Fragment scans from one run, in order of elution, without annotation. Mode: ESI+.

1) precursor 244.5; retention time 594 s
(57.1, 186) (62.1, 234) (71.2, 100) (85.2, 43) (173.5, 16) (244.5, 999)

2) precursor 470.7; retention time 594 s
(73.1, 541) (145.2, 999) (343.5, 69) (375.6, 82) (403.6, 115) (421.6, 98) (421.6, 156) (435.6, 122) (453.7, 101) (453.8, 91)

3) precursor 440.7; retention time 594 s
(313.5, 326) (331.5, 357) (345.5, 576) (359.5, 317) (363.5, 347) (373.5, 591) (391.5, 321) (391.6, 999) (405.6, 741) (423.6, 694)

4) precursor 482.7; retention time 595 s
(355.5, 431) (373.5, 572) (387.6, 643) (405.6, 518) (415.6, 739) (433.6, 999) (447.6, 959) (447.7, 683) (465.7, 961) (465.7, 492)

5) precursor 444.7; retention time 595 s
(317.5, 495) (335.5, 354) (349.5, 432) (363.5, 573) (377.5, 567) (377.6, 364) (395.6, 999) (409.6, 516) (427.6, 486) (444.7, 726)

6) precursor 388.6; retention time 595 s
(107.2, 202) (167.2, 588) (191.3, 268) (261.4, 334) (289.4, 878) (303.5, 273) (321.5, 999) (322.5, 205) (339.5, 232) (353.5, 210)

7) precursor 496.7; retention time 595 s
(173.5, 401) (369.5, 487) (429.6, 502) (447.6, 776) (447.6, 999) (461.7, 797) (461.7, 389) (479.7, 453) (479.7, 871) (496.6, 483)

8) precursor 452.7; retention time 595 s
(345.5, 383) (359.5, 439) (359.5, 636) (377.5, 416) (387.6, 783) (405.6, 580) (405.6, 999) (419.6, 894) (437.6, 454) (437.7, 848)

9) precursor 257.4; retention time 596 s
(81.2, 81) (95.1, 401) (99.1, 119) (119.2, 77) (147.3, 69) (161.3, 71) (189.3, 72) (197.3, 149) (207.3, 558) (225.4, 999)

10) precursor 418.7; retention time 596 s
(125.2, 24) (136.2, 999) (137.2, 30) (201.3, 34) (251.4, 36) (288.6, 150) (401.6, 31) (418.6, 22) (418.7, 506) (418.8, 84)

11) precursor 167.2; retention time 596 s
(57.0, 104) (79.1, 67) (85.0, 999) (103.1, 226) (107.2, 95) (121.1, 68) (126.1, 145) (144.1, 67) (167.2, 94) (167.3, 95)

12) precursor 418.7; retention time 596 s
(136.2, 999) (137.2, 36) (201.3, 35) (251.4, 35) (288.6, 234) (341.5, 32) (401.6, 46) (418.6, 30) (418.7, 474) (418.8, 136)

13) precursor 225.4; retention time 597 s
(57.1, 952) (85.0, 999) (95.1, 526) (96.1, 375) (118.1, 939) (144.1, 450) (162.1, 372) (162.2, 514) (198.4, 961) (208.3, 569)

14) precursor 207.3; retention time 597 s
(85.0, 999) (95.1, 167) (103.1, 210) (119.2, 118) (126.1, 221) (133.2, 93) (144.1, 195) (147.3, 84) (183.3, 124) (207.3, 336)

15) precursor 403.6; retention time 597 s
(107.2, 181) (191.3, 204) (325.5, 169) (337.5, 226) (343.5, 199) (371.6, 195) (385.6, 173) (387.6, 198) (403.6, 999) (403.6, 705)

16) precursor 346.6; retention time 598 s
(85.1, 207) (201.3, 375) (219.4, 402) (237.4, 244) (247.4, 703) (251.4, 226) (261.4, 266) (265.4, 737) (279.4, 999) (280.4, 167)

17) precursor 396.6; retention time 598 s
(277.4, 502) (287.4, 551) (293.4, 465) (311.5, 521) (319.5, 495) (347.5, 555) (347.5, 683) (361.6, 804) (379.6, 875) (379.6, 999)

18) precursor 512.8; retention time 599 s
(173.5, 502) (403.6, 448) (417.6, 372) (445.6, 532) (463.7, 999) (463.7, 369) (464.7, 488) (477.7, 606) (477.7, 394) (495.7, 631)

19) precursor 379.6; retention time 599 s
(149.2, 999) (191.3, 598) (203.3, 539) (273.4, 646) (287.4, 836) (311.5, 551) (361.6, 934) (363.5, 641) (379.6, 665) (379.6, 782)

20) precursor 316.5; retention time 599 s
(165.3, 285) (189.3, 175) (205.3, 289) (221.3, 201) (225.3, 162) (249.4, 188) (249.4, 502) (267.4, 380) (267.4, 999) (299.4, 152)

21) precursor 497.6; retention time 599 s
(93.2, 180) (147.3, 124) (173.5, 129) (289.5, 128) (431.6, 162) (449.6, 296) (463.7, 197) (463.7, 127) (481.7, 181) (497.7, 999)

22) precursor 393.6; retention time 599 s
(255.4, 360) (299.5, 399) (301.4, 397) (315.5, 457) (345.5, 551) (359.5, 686) (361.5, 409) (377.5, 409) (377.6, 661) (393.6, 999)

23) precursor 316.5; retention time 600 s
(123.2, 112) (165.3, 188) (205.3, 158) (221.3, 123) (221.4, 132) (231.4, 119) (249.4, 457) (267.4, 200) (267.4, 999) (299.5, 113)

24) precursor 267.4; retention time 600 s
(95.2, 271) (123.2, 999) (161.3, 296) (165.3, 320) (189.3, 356) (207.3, 674) (235.4, 632) (249.4, 434) (253.4, 459) (267.4, 680)

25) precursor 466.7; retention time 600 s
(357.5, 357) (371.6, 564) (389.6, 451) (399.6, 716) (417.6, 454) (417.6, 870) (431.6, 999) (449.6, 497) (449.7, 919) (466.7, 446)

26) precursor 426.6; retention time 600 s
(73.1, 565) (145.2, 540) (299.4, 420) (317.5, 423) (331.5, 657) (349.5, 552) (359.5, 520) (377.5, 999) (391.6, 501) (409.6, 844)

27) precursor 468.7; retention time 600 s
(391.6, 503) (401.6, 538) (401.6, 579) (419.6, 999) (419.6, 707) (433.6, 652) (433.7, 891) (451.6, 789) (451.7, 615) (468.8, 644)

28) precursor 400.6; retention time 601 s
(127.2, 490) (245.4, 413) (291.4, 609) (305.4, 506) (319.4, 410) (323.5, 483) (333.5, 415) (351.5, 999) (351.5, 622) (383.5, 467)

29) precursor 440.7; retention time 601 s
(313.5, 466) (331.5, 476) (345.5, 673) (359.5, 429) (363.5, 476) (373.5, 699) (377.6, 330) (391.6, 999) (405.6, 884) (423.6, 784)

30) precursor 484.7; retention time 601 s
(377.5, 341) (391.6, 420) (405.6, 403) (419.6, 412) (419.6, 478) (437.6, 999) (437.7, 369) (451.6, 544) (451.7, 434) (469.7, 333)

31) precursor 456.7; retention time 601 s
(347.5, 455) (361.5, 411) (375.5, 399) (379.6, 435) (389.5, 495) (407.6, 999) (407.6, 422) (421.6, 717) (421.6, 483) (439.6, 769)

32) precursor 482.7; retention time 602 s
(173.5, 509) (355.5, 526) (415.6, 698) (433.6, 999) (433.7, 487) (447.6, 875) (447.7, 579) (465.7, 897) (465.7, 464) (482.9, 755)

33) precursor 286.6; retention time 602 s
(57.1, 98) (86.1, 282) (99.1, 84) (100.2, 98) (113.2, 445) (170.3, 81) (198.3, 78) (255.4, 150) (268.5, 999) (286.6, 470)

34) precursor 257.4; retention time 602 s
(57.1, 224) (95.1, 143) (107.2, 168) (109.2, 601) (113.2, 218) (161.3, 209) (179.3, 143) (207.3, 591) (225.4, 999) (239.4, 123)

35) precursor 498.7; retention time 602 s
(403.6, 179) (417.6, 204) (431.6, 205) (431.6, 289) (449.6, 336) (449.7, 215) (463.7, 222) (463.7, 274) (481.7, 276) (498.7, 999)

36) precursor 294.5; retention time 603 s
(57.1, 176) (69.1, 25) (73.1, 26) (95.1, 27) (155.3, 27) (171.3, 999) (172.3, 31) (217.3, 23) (263.4, 22)

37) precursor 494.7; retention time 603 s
(85.1, 501) (89.1, 722) (93.2, 784) (119.2, 524) (133.2, 577) (133.2, 474) (141.2, 429) (147.3, 495) (289.5, 999) (321.6, 383)

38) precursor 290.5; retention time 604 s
(139.2, 96) (163.3, 127) (167.3, 88) (181.3, 44) (191.3, 100) (209.3, 237) (227.4, 392) (241.4, 227) (272.6, 57) (290.6, 999)

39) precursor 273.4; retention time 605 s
(97.2, 133) (121.2, 143) (139.2, 421) (145.2, 180) (163.3, 440) (167.3, 326) (181.3, 138) (191.3, 349) (209.3, 585) (227.4, 999)

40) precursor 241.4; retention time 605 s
(97.2, 349) (121.2, 273) (125.2, 286) (139.2, 999) (145.2, 265) (163.3, 561) (167.3, 527) (191.3, 502) (209.3, 775) (227.4, 531)

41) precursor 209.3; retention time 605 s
(79.1, 491) (85.0, 835) (97.2, 726) (121.2, 420) (125.2, 703) (145.2, 458) (149.2, 417) (163.3, 884) (191.3, 824) (209.3, 999)

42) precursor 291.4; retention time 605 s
(164.3, 258) (168.3, 184) (192.3, 275) (210.3, 577) (227.4, 228) (228.4, 999) (231.4, 139) (242.4, 563) (291.4, 197) (291.6, 962)

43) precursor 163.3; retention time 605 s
(79.1, 245) (91.1, 155) (105.1, 741) (105.2, 142) (107.2, 205) (121.2, 160) (135.2, 167) (145.2, 176) (163.2, 210) (163.3, 999)

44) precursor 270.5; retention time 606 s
(97.2, 177) (121.2, 188) (139.2, 505) (145.2, 210) (163.3, 471) (167.3, 375) (191.3, 426) (209.3, 939) (227.4, 999) (231.5, 562)

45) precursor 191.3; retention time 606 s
(105.2, 191) (106.1, 353) (107.2, 153) (131.2, 338) (145.2, 241) (163.3, 327) (173.5, 356) (173.5, 334) (191.3, 999) (191.3, 222)

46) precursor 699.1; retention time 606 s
(173.5, 143) (230.5, 141) (244.5, 401) (245.5, 69) (288.6, 360) (289.6, 69) (518.9, 89) (536.9, 128) (537.9, 70) (699.1, 999)

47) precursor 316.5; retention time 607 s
(111.2, 88) (171.3, 87) (185.3, 139) (203.3, 105) (213.3, 93) (221.4, 345) (231.4, 260) (239.4, 89) (249.4, 677) (267.4, 999)

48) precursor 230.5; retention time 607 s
(57.1, 99) (58.1, 999) (59.1, 274) (62.1, 132) (106.1, 170) (143.2, 58) (150.1, 156) (171.3, 134) (213.3, 74) (213.5, 121)

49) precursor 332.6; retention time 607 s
(70.1, 26) (88.2, 88) (102.2, 54) (255.4, 12) (270.5, 455) (271.6, 48) (273.4, 14) (301.4, 13) (314.6, 36) (332.6, 999)

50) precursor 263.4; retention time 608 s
(95.1, 319) (121.2, 309) (123.2, 198) (149.2, 999) (163.2, 252) (203.3, 405) (245.4, 217) (245.4, 229) (263.4, 948) (263.4, 600)

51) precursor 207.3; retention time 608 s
(85.0, 999) (103.1, 153) (105.2, 134) (119.2, 134) (126.1, 318) (133.2, 142) (144.1, 214) (147.3, 164) (167.2, 165) (207.3, 328)

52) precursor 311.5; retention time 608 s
(101.2, 350) (129.2, 366) (167.3, 518) (183.3, 702) (201.3, 999) (233.4, 307) (247.4, 509) (261.4, 517) (270.5, 326) (279.4, 692)

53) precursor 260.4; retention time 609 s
(133.2, 68) (147.3, 263) (151.3, 127) (165.3, 435) (175.3, 183) (193.3, 999) (197.3, 127) (211.3, 82) (225.4, 667) (243.4, 93)

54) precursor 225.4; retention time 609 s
(81.2, 208) (105.2, 170) (133.2, 200) (147.3, 371) (151.3, 766) (165.3, 776) (175.3, 321) (193.3, 999) (225.4, 451) (225.4, 322)

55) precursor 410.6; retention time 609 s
(301.4, 511) (315.5, 514) (329.5, 506) (333.5, 873) (343.5, 569) (347.5, 394) (361.5, 999) (375.6, 719) (379.6, 356) (393.6, 918)

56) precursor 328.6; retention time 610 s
(81.2, 50) (95.2, 54) (99.2, 45) (123.2, 56) (140.2, 320) (158.3, 999) (159.3, 50) (176.3, 506) (310.5, 141) (328.6, 493)

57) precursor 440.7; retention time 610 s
(285.4, 350) (313.5, 451) (331.5, 454) (345.5, 708) (363.5, 431) (373.5, 647) (391.6, 999) (405.6, 812) (405.6, 411) (423.6, 843)

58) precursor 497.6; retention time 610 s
(93.2, 236) (431.6, 266) (431.6, 220) (449.6, 480) (449.7, 227) (463.7, 244) (463.7, 260) (481.7, 279) (497.6, 999) (497.7, 251)

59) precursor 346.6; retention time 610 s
(149.2, 363) (201.3, 102) (212.4, 85) (219.4, 159) (229.3, 110) (247.4, 822) (265.4, 386) (279.4, 999) (280.4, 152) (297.5, 84)

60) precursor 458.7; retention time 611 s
(173.5, 557) (331.5, 389) (359.5, 447) (377.5, 424) (391.6, 770) (391.6, 377) (409.6, 565) (409.6, 999) (423.6, 582) (441.7, 371)

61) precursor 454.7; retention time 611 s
(345.5, 360) (359.5, 610) (373.5, 355) (377.6, 375) (387.6, 653) (405.6, 519) (405.6, 984) (419.6, 999) (437.6, 442) (437.7, 835)

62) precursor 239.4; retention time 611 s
(67.1, 126) (81.2, 154) (95.2, 133) (109.2, 334) (161.3, 183) (179.3, 217) (197.3, 142) (207.3, 196) (211.4, 223) (239.4, 999)

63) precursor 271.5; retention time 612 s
(88.2, 127) (95.2, 112) (109.2, 196) (175.3, 118) (211.4, 159) (230.4, 108) (230.5, 175) (235.4, 229) (239.4, 850) (271.6, 999)

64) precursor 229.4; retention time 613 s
(81.2, 339) (91.1, 143) (105.2, 194) (119.2, 199) (123.2, 220) (147.3, 927) (157.3, 214) (165.3, 419) (175.3, 252) (229.4, 999)

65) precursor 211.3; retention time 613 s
(67.1, 393) (81.2, 927) (91.1, 528) (105.2, 468) (119.2, 497) (123.2, 329) (147.3, 999) (151.3, 287) (157.3, 317) (165.3, 281)

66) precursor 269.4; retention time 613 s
(81.2, 400) (95.2, 353) (107.2, 349) (109.2, 328) (121.2, 347) (147.3, 580) (165.3, 403) (211.3, 323) (228.5, 516) (229.4, 999)

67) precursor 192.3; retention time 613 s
(100.1, 140) (105.1, 102) (119.2, 999) (123.2, 96) (128.1, 434) (146.2, 179) (151.2, 501) (169.2, 118) (173.5, 104) (192.3, 752)

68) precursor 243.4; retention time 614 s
(81.2, 220) (105.2, 134) (119.2, 150) (123.2, 141) (147.3, 732) (157.3, 172) (165.3, 340) (175.3, 228) (193.3, 155) (229.4, 999)

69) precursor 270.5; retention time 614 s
(57.1, 75) (71.2, 39) (81.2, 40) (88.2, 183) (147.3, 82) (189.3, 36) (207.3, 46) (229.4, 139) (239.4, 72) (270.5, 999)

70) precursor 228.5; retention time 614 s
(81.2, 358) (105.2, 205) (119.2, 216) (123.2, 230) (147.3, 999) (157.3, 216) (165.3, 452) (175.3, 294) (211.3, 278) (228.5, 586)

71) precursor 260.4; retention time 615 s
(81.2, 70) (119.2, 56) (123.2, 68) (147.3, 357) (157.3, 65) (165.3, 200) (175.3, 119) (193.3, 108) (229.4, 999) (243.4, 81)

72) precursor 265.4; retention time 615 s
(95.2, 221) (145.2, 181) (159.3, 175) (187.3, 132) (205.3, 301) (233.3, 185) (247.4, 216) (265.4, 999) (265.4, 181) (265.5, 176)

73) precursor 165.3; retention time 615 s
(67.1, 156) (81.2, 233) (91.1, 158) (95.2, 171) (105.2, 196) (119.2, 278) (121.2, 252) (137.2, 191) (147.3, 401) (165.3, 999)

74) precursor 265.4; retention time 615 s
(145.2, 160) (149.2, 149) (173.5, 156) (191.3, 222) (205.3, 341) (233.3, 143) (247.4, 217) (265.4, 999) (265.4, 335) (265.5, 199)

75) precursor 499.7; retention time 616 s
(81.2, 101) (95.2, 201) (121.2, 78) (149.2, 108) (291.5, 113) (293.5, 128) (323.6, 129) (339.6, 100) (451.6, 85) (499.7, 999)

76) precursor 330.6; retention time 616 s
(95.2, 482) (123.2, 349) (151.2, 351) (199.3, 362) (217.4, 362) (235.4, 949) (245.4, 557) (263.4, 999) (281.5, 933) (330.6, 358)

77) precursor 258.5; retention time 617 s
(58.1, 76) (83.2, 95) (95.2, 88) (121.2, 87) (163.3, 135) (180.4, 130) (181.3, 74) (208.4, 83) (226.4, 500) (258.5, 999)

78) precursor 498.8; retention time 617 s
(81.2, 500) (95.2, 999) (107.2, 388) (121.2, 408) (149.2, 523) (291.5, 785) (293.5, 766) (323.6, 909) (339.6, 675) (467.6, 353)

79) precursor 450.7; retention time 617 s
(355.5, 222) (373.6, 223) (401.6, 319) (401.6, 340) (415.6, 352) (419.6, 299) (433.6, 320) (433.7, 387) (450.7, 228) (450.8, 999)

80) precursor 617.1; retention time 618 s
(115.2, 150) (117.2, 999) (118.2, 75) (175.3, 673) (233.4, 361) (291.5, 123) (349.6, 86) (600.0, 343) (601.0, 144) (617.1, 285)

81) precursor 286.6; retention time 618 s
(57.1, 32) (86.1, 69) (100.2, 128) (245.4, 27) (268.5, 999) (269.5, 44) (286.5, 68) (286.6, 314)

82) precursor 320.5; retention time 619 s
(133.2, 346) (161.3, 321) (179.3, 442) (203.3, 748) (207.3, 583) (211.3, 506) (225.3, 444) (239.4, 999) (243.4, 754) (280.5, 347)

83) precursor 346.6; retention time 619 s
(111.2, 80) (209.4, 96) (219.4, 83) (237.4, 483) (238.4, 61) (247.4, 99) (265.4, 999) (266.4, 133) (279.4, 58) (346.6, 106)

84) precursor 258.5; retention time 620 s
(81.2, 113) (83.2, 106) (95.2, 99) (97.2, 78) (107.2, 84) (163.3, 227) (173.3, 79) (180.4, 208) (181.3, 107) (226.4, 999)

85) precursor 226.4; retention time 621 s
(55.1, 365) (69.1, 254) (81.2, 379) (83.2, 419) (95.2, 317) (97.2, 244) (163.3, 410) (180.4, 799) (208.4, 377) (226.4, 999)

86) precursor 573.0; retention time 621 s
(93.2, 36) (95.2, 38) (107.2, 33) (128.2, 45) (173.5, 51) (173.5, 37) (504.8, 49) (505.7, 34) (523.7, 50) (573.0, 999)

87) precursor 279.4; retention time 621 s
(159.3, 49) (201.2, 102) (201.3, 44) (219.3, 312) (219.4, 63) (247.4, 50) (251.4, 35) (279.4, 999) (279.4, 92) (279.6, 42)

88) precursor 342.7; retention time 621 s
(81.2, 95) (109.2, 82) (121.2, 88) (240.5, 89) (279.4, 111) (293.4, 106) (293.5, 83) (342.5, 100) (342.7, 999) (342.7, 779)

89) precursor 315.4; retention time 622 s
(173.5, 84) (205.3, 116) (223.4, 64) (241.3, 999) (242.3, 69) (265.4, 74) (283.4, 366) (315.4, 80) (315.5, 75) (315.5, 65)

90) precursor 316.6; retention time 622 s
(71.2, 77) (85.2, 64) (88.2, 103) (106.2, 256) (121.2, 50) (242.3, 62) (267.4, 56) (285.5, 55) (316.6, 59) (316.6, 999)

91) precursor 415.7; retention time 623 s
(143.2, 609) (173.5, 403) (199.3, 895) (243.3, 999) (297.4, 650) (299.5, 454) (367.5, 523) (415.6, 388) (415.6, 445) (415.7, 840)

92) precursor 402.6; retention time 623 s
(173.5, 175) (261.4, 270) (275.4, 160) (303.5, 999) (304.5, 186) (321.5, 160) (321.5, 176) (335.5, 391) (353.5, 184) (402.7, 938)

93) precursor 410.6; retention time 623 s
(173.5, 389) (179.3, 590) (197.3, 515) (277.4, 602) (315.5, 478) (333.5, 706) (361.5, 806) (375.6, 466) (393.6, 999) (410.6, 444)

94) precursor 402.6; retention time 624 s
(261.4, 153) (293.4, 151) (303.5, 644) (321.5, 156) (335.5, 254) (353.5, 240) (353.5, 167) (367.5, 144) (402.6, 164) (402.7, 999)

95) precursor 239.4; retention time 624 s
(57.1, 189) (81.2, 192) (95.2, 157) (109.2, 186) (123.2, 133) (161.3, 150) (163.3, 173) (179.3, 189) (207.3, 259) (239.4, 999)

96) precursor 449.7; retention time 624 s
(173.3, 378) (173.5, 319) (215.3, 407) (273.4, 255) (371.6, 301) (415.6, 347) (433.6, 371) (449.6, 537) (449.7, 999) (449.7, 308)

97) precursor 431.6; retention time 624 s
(167.2, 107) (221.2, 227) (300.2, 844) (351.5, 112) (381.5, 112) (383.5, 166) (399.6, 110) (431.6, 326) (431.6, 999) (431.7, 183)

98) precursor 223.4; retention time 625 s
(95.2, 162) (107.2, 152) (114.1, 999) (121.2, 220) (142.1, 520) (149.2, 364) (160.1, 261) (163.3, 161) (223.4, 416) (223.4, 201)

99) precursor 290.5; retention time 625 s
(109.2, 71) (111.2, 266) (135.3, 93) (153.3, 208) (163.3, 284) (181.3, 410) (191.3, 480) (209.3, 217) (227.4, 999) (241.4, 501)

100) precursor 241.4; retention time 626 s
(83.1, 424) (111.2, 999) (111.2, 287) (135.3, 348) (153.3, 739) (163.3, 745) (181.3, 919) (191.3, 636) (209.3, 380) (227.4, 424)

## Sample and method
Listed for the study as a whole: Synechococcus, environmental samples
Instrument: Orbitrap ID-X
Sample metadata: method: Orbitrap ID-X, positive mode, MS2; extract: PPL solid-phase extraction
Study: DOM Interlab-LCMS 2021 - lab13
MassIVE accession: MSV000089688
